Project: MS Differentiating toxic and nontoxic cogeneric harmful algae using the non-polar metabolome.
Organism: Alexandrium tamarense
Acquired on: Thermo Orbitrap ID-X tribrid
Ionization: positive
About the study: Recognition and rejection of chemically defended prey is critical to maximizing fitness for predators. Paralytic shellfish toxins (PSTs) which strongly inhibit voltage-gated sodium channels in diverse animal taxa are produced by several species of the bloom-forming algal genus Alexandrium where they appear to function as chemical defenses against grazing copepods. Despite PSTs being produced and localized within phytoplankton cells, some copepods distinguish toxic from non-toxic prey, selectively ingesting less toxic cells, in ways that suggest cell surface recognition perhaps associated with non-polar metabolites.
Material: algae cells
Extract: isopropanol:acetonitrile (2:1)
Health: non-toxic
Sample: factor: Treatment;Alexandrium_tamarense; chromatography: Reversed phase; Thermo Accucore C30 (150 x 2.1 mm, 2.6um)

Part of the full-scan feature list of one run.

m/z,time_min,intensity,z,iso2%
781.452,2.27,3.4e5,-,-
612.468,2.27,3.4e5,-,-
804.605,2.28,2.1e6,1,6
377.326,2.28,1.7e6,1,-
786.552,2.28,1.5e6,1,16
636.447,2.28,8.4e5,1,-
422.384,2.28,7.7e5,-,-
682.489,2.28,7.2e5,1,-
669.454,2.28,6.3e5,-,-
647.441,2.28,5.1e5,2,-
832.536,2.28,4.5e5,1,-
808.518,2.28,4.2e5,-,-
570.379,2.28,4.1e5,-,-
568.442,2.28,3.9e5,-,-
760.578,2.29,2.1e6,1,11
783.552,2.29,1.3e6,1,21
487.795,2.29,1.2e6,2,-
786.536,2.29,1.1e6,1,-
289.216,2.29,9.8e5,-,-
378.358,2.29,6.4e5,-,-
882.525,2.30,3.3e6,-,-
818.505,2.30,3.1e6,1,13
800.495,2.30,3.1e6,1,9
716.552,2.30,2.9e6,1,8
333.300,2.30,1.7e6,-,-
350.327,2.30,1.5e6,-,-
488.794,2.30,1.1e6,2,-
808.469,2.30,6.8e5,1,-
603.415,2.30,6.3e5,2,-
625.428,2.30,5.5e5,2,-
355.282,2.30,4.7e5,-,-
884.531,2.30,4.3e5,-,-
934.604,2.30,4.2e5,-,-
528.862,2.30,3.9e5,2,-
950.599,2.30,3.8e5,1,-
531.274,2.30,3.6e5,-,-
783.468,2.30,3.3e5,-,-
494.803,2.31,1.5e6,2,-
495.802,2.31,1.4e6,2,-
784.468,2.31,1.3e6,1,14
1008.589,2.31,1.1e6,1,22
581.401,2.31,6.7e5,2,-
861.591,2.31,6.3e5,-,-
852.562,2.31,6.2e5,1,-
990.579,2.31,6.1e5,1,-
602.427,2.31,4.7e5,1,-
685.500,2.31,4.4e5,-,-
540.387,2.32,3.3e6,1,-
501.811,2.32,2.7e6,2,-
502.810,2.32,2.1e6,2,-
823.461,2.32,1.4e6,1,19
714.390,2.32,1.1e6,1,-
992.594,2.32,7.0e5,-,-
422.348,2.32,6.3e5,-,-
794.518,2.32,6.0e5,-,-
767.473,2.32,5.1e5,1,-
928.615,2.32,4.8e5,1,-
677.481,2.32,4.3e5,-,-
807.466,2.33,3.2e6,1,11
427.303,2.33,3.2e6,1,-
838.547,2.33,2.9e6,1,18
802.510,2.33,1.7e6,1,13
883.528,2.33,1.6e6,-,-
559.388,2.33,8.1e5,2,-
537.375,2.33,7.6e5,2,-
599.410,2.33,7.1e5,-,-
862.604,2.33,7.0e5,-,-
936.583,2.33,6.7e5,1,-
387.311,2.33,6.2e5,-,-
620.393,2.33,5.9e5,-,-
908.625,2.33,5.6e5,1,-
742.421,2.33,5.4e5,-,-
633.455,2.33,5.3e5,-,-
873.592,2.33,5.0e5,-,-
506.849,2.33,4.2e5,2,-
940.570,2.33,3.9e5,-,-
1012.691,2.33,3.4e5,-,-
629.347,2.34,1.5e6,1,-
860.588,2.34,1.1e6,-,-
942.630,2.34,4.9e5,1,-
836.552,2.34,4.9e5,1,-
894.594,2.34,3.6e5,-,-
868.594,2.34,3.3e5,1,-
624.447,2.35,3.0e6,1,7
910.604,2.35,1.5e6,1,-
728.510,2.35,1.4e6,1,-
848.588,2.35,1.3e6,-,-
354.337,2.35,9.0e5,1,-
706.489,2.35,9.0e5,1,-
878.599,2.35,8.9e5,1,-
734.521,2.35,7.4e5,-,-
734.463,2.35,6.6e5,1,-
589.429,2.35,5.8e5,1,-
968.664,2.35,5.3e5,1,-
790.526,2.35,4.8e5,-,-
336.326,2.35,4.3e5,-,-
922.604,2.35,3.9e5,1,-
515.362,2.35,3.7e5,-,-
399.394,2.35,3.3e5,-,-
938.635,2.36,9.5e5,1,-
400.426,2.36,9.2e5,1,-
545.402,2.36,8.4e5,1,-
776.510,2.36,8.3e5,1,-
846.609,2.36,6.8e5,-,-
880.613,2.36,5.8e5,1,-
376.319,2.36,4.9e5,-,-
414.442,2.36,4.0e5,-,-
950.699,2.36,4.0e5,1,71
335.303,2.36,3.7e5,-,-
431.384,2.37,1.2e6,-,-
906.673,2.37,5.7e5,1,-
836.586,2.37,5.0e5,1,-
807.556,2.37,3.7e5,1,-
966.703,2.38,1.8e6,1,-
850.603,2.38,6.3e5,1,38
524.452,2.38,5.0e5,-,-
758.563,2.38,4.5e5,-,-
981.722,2.38,4.1e5,-,-
748.407,2.38,3.3e6,1,30
720.505,2.38,1.5e6,1,-
862.646,2.38,8.5e5,1,-
668.473,2.38,7.6e5,1,-
714.536,2.38,6.9e5,1,-
844.521,2.38,5.2e5,1,-
880.578,2.38,4.6e5,1,-
748.535,2.38,4.5e5,1,-
906.609,2.38,3.5e5,1,-
806.568,2.38,3.3e5,-,-
924.620,2.39,3.1e6,1,14
846.573,2.39,2.2e6,1,-
501.376,2.39,1.9e6,1,-
818.620,2.39,9.1e5,1,-
792.561,2.39,5.6e5,1,-
831.466,2.39,5.2e5,1,-
800.516,2.39,5.0e5,-,-
826.511,2.39,4.0e5,-,-
435.368,2.39,3.4e5,-,-
848.588,2.40,1.6e6,1,-
896.556,2.40,1.0e6,1,-
340.394,2.40,8.4e5,-,-
1360.070,2.40,6.6e5,-,-
722.520,2.40,6.5e5,1,-
173.448,2.40,5.8e5,-,-
373.311,2.40,4.7e5,-,-
725.514,2.40,4.4e5,-,-
940.614,2.40,4.0e5,1,-
823.576,2.40,4.0e5,-,-
357.281,2.40,3.9e5,-,-
1359.073,2.40,3.8e5,-,-
669.547,2.40,3.7e5,-,-
836.471,2.40,3.5e5,1,-
712.430,2.41,3.0e6,1,-
685.578,2.41,2.6e6,-,-
703.588,2.41,2.4e6,-,-
427.195,2.41,2.1e6,1,-
674.463,2.41,2.0e6,1,17
406.329,2.41,1.7e6,1,-
331.284,2.41,1.6e6,1,-
679.418,2.41,1.6e6,1,-
313.274,2.41,1.3e6,1,-
864.583,2.41,1.2e6,1,-
774.594,2.41,1.2e6,1,-
683.544,2.41,9.3e5,-,-
582.407,2.41,9.0e5,-,-
670.510,2.41,8.4e5,1,-
820.482,2.41,8.3e5,1,-
798.536,2.41,8.2e5,-,-
829.477,2.41,6.9e5,-,-
779.549,2.41,6.6e5,-,-
348.311,2.41,6.4e5,-,-
830.480,2.41,6.2e5,-,-
707.503,2.41,5.5e5,-,-
993.598,2.41,5.4e5,-,-
375.311,2.41,5.4e5,-,-
954.540,2.41,5.3e5,1,-
798.500,2.41,5.1e5,1,-
563.265,2.41,4.8e5,-,-
379.263,2.41,4.6e5,-,-
854.577,2.41,4.6e5,-,-
631.439,2.41,4.2e5,-,-
717.386,2.41,4.0e5,-,-
437.287,2.41,3.9e5,-,-
878.578,2.41,3.8e5,1,-
479.334,2.41,3.6e5,-,-
730.568,2.42,1.5e6,1,-
391.342,2.42,1.5e6,1,-
846.536,2.42,8.5e5,1,-
828.526,2.42,8.3e5,1,-
712.515,2.42,7.9e5,-,-
735.523,2.42,7.6e5,-,-
838.583,2.42,7.5e5,1,-
660.424,2.42,4.4e5,-,-
841.542,2.42,4.1e5,-,-
884.566,2.42,4.0e5,-,-
831.545,2.42,3.8e5,-,-
415.237,2.42,3.5e5,-,-
408.368,2.43,2.6e6,1,-
587.413,2.43,7.9e5,-,-
833.481,2.43,7.6e5,1,-
626.484,2.43,6.6e5,1,-
